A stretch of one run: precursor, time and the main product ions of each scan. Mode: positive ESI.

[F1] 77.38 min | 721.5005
703.672 = 39, 664.492 = 5, 663.555 = 10, 662.462 = 6, 661.465 = 13, 643.433 = 5, 597.654 = 16, 591.365 = 5, 580.493 = 8, 552.533 = 8, 537.455 = 9, 483.470 = 5, 185.120 = 21, 184.019 = 100

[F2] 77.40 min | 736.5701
186.076 = 11, 185.076 = 25, 184.072 = 100, 124.999 = 3

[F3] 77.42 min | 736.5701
718.737 = 9, 718.051 = 3, 700.550 = 2, 676.563 = 3, 663.609 = 6, 552.571 = 2, 498.364 = 2, 497.382 = 3, 185.986 = 10, 184.984 = 25, 183.965 = 100

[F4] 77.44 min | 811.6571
793.789 = 26, 793.094 = 3, 753.698 = 18, 752.593 = 20, 670.714 = 3, 628.651 = 4, 552.539 = 5, 538.471 = 6, 537.587 = 3, 185.001 = 6, 183.983 = 100

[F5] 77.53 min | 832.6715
815.835 = 2, 814.691 = 14, 774.624 = 5, 773.572 = 13, 772.899 = 6, 691.720 = 5, 663.641 = 4, 649.606 = 2, 594.475 = 2, 505.190 = 2, 429.168 = 3, 355.085 = 11, 185.085 = 6, 184.001 = 100

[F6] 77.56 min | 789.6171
772.508 = 5, 771.534 = 19, 747.570 = 4, 746.789 = 3, 731.502 = 7, 729.718 = 6, 649.669 = 4, 648.622 = 4, 604.406 = 2, 186.030 = 2, 184.958 = 19, 183.989 = 100

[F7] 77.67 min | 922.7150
905.795 = 99, 904.799 = 43, 837.748 = 84, 737.710 = 18, 649.645 = 48, 625.491 = 17, 623.610 = 23, 621.668 = 29, 608.630 = 21, 607.599 = 38, 601.646 = 21, 577.651 = 100, 575.606 = 32, 554.537 = 21

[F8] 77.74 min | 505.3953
489.322 = 16, 488.317 = 41, 487.373 = 100, 476.188 = 7, 448.424 = 6, 447.352 = 11, 445.255 = 17, 433.339 = 6, 421.332 = 7, 411.311 = 6, 407.324 = 6, 403.348 = 6, 363.957 = 7, 281.020 = 7

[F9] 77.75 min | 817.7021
800.676 = 2, 799.688 = 27, 759.578 = 3, 185.983 = 5, 185.076 = 14, 183.981 = 100

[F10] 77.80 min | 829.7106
813.672 = 3, 812.712 = 26, 772.633 = 4, 771.565 = 11, 689.704 = 37, 185.064 = 9, 184.012 = 100

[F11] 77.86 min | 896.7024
880.733 = 3, 879.731 = 100, 878.505 = 11, 861.765 = 6, 838.881 = 4, 837.744 = 4, 711.582 = 3, 623.422 = 5, 601.570 = 12, 599.477 = 53, 597.539 = 8, 575.562 = 5, 551.536 = 8, 183.973 = 56

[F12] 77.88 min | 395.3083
378.332 = 14, 377.332 = 100, 359.267 = 7, 351.298 = 6, 341.242 = 7, 338.210 = 7, 337.168 = 10, 336.283 = 8, 335.213 = 25, 332.823 = 7, 283.161 = 6, 281.249 = 7, 249.238 = 12, 169.069 = 7

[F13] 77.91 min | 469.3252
460.956 = 9, 453.373 = 8, 452.492 = 49, 451.330 = 100, 434.120 = 6, 427.384 = 8, 411.235 = 11, 409.247 = 26, 381.309 = 11, 379.250 = 7, 339.174 = 9, 330.204 = 7, 329.153 = 23, 299.234 = 5

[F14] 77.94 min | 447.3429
307.105 = 28, 289.063 = 100, 149.009 = 7, 141.056 = 65, 85.088 = 21

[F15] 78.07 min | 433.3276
210.949 = 5, 208.952 = 4, 149.022 = 23, 98.984 = 100

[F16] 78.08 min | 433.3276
416.307 = 11, 415.331 = 33, 322.857 = 59, 321.851 = 9, 320.975 = 69, 319.001 = 9, 307.194 = 25, 293.117 = 25, 289.115 = 76, 275.060 = 100, 148.974 = 23, 141.073 = 50, 127.044 = 58, 85.103 = 24

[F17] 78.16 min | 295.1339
277.202 = 94, 251.110 = 68, 240.195 = 75, 237.080 = 70, 235.178 = 90, 165.146 = 76, 139.942 = 64, 139.123 = 69, 138.127 = 100, 91.993 = 59

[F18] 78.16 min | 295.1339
278.284 = 15, 277.247 = 96, 267.287 = 10, 253.114 = 12, 252.316 = 12, 249.290 = 9, 238.163 = 32, 237.068 = 100, 235.210 = 18, 223.220 = 28, 222.247 = 11, 165.111 = 11, 139.051 = 10, 123.081 = 8

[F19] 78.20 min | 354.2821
337.154 = 33, 336.268 = 5, 175.028 = 64, 103.058 = 100

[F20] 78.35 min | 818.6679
802.787 = 11, 801.623 = 25, 761.646 = 9, 678.663 = 4, 664.560 = 7, 634.565 = 6, 602.588 = 2, 581.511 = 4, 574.632 = 5, 548.566 = 4, 521.545 = 3, 186.021 = 5, 184.950 = 21, 183.957 = 100

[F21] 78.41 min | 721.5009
704.559 = 6, 703.511 = 53, 675.488 = 4, 663.500 = 17, 661.542 = 16, 645.491 = 4, 597.548 = 15, 589.263 = 7, 551.652 = 5, 501.428 = 5, 393.317 = 5, 239.023 = 5, 184.987 = 9, 183.956 = 100

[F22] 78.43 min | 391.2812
374.286 = 5, 373.213 = 13, 334.272 = 3, 331.219 = 3, 294.267 = 2, 279.057 = 100, 261.151 = 13, 166.931 = 15, 148.955 = 83, 113.086 = 24

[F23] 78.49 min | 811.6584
794.721 = 4, 793.716 = 19, 753.579 = 25, 752.637 = 25, 751.409 = 2, 670.477 = 2, 628.636 = 2, 538.536 = 4, 537.550 = 2, 185.010 = 3, 184.014 = 100

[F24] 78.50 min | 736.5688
736.564 = 3, 186.076 = 11, 185.076 = 25, 184.072 = 100

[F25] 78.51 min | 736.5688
719.568 = 4, 718.556 = 9, 701.696 = 3, 678.597 = 3, 663.485 = 4, 619.295 = 2, 552.505 = 2, 480.376 = 3, 437.375 = 3, 186.082 = 11, 184.965 = 27, 183.988 = 100

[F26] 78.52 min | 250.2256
233.053 = 11, 232.202 = 17, 208.129 = 4, 207.181 = 3, 193.098 = 50, 192.067 = 6, 190.977 = 4, 190.107 = 33, 179.102 = 33, 178.097 = 57, 153.061 = 32, 140.131 = 18, 138.110 = 100, 111.100 = 3

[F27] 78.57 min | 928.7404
911.852 = 100, 910.682 = 79, 893.753 = 18, 893.026 = 14, 870.712 = 93, 869.728 = 43, 868.698 = 26, 852.768 = 13, 782.649 = 20, 734.781 = 36, 631.623 = 42, 629.622 = 84, 627.721 = 17, 601.658 = 40

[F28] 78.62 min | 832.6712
815.460 = 3, 814.602 = 12, 774.649 = 11, 773.620 = 23, 772.452 = 2, 691.548 = 5, 649.669 = 5, 594.441 = 2, 576.621 = 2, 478.374 = 4, 354.993 = 5, 281.059 = 3, 185.048 = 4, 183.963 = 100

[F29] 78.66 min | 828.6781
811.700 = 4, 810.797 = 14, 792.714 = 2, 770.689 = 18, 769.526 = 28, 687.624 = 14, 645.654 = 3, 588.473 = 10, 571.482 = 2, 504.428 = 4, 184.031 = 100

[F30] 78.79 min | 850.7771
833.790 = 9, 832.732 = 2, 792.614 = 22, 791.585 = 19, 709.689 = 3, 605.643 = 3, 579.608 = 7, 578.480 = 6, 577.544 = 100, 576.618 = 8, 575.622 = 3, 551.551 = 37, 550.647 = 4, 549.466 = 8

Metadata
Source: Mus musculus
Sample: method: LC-MS/MS lipidomics, HSS T3 column, Velos Orbitrap, positive mode; material: lung; strain: C57BL/6J
Project: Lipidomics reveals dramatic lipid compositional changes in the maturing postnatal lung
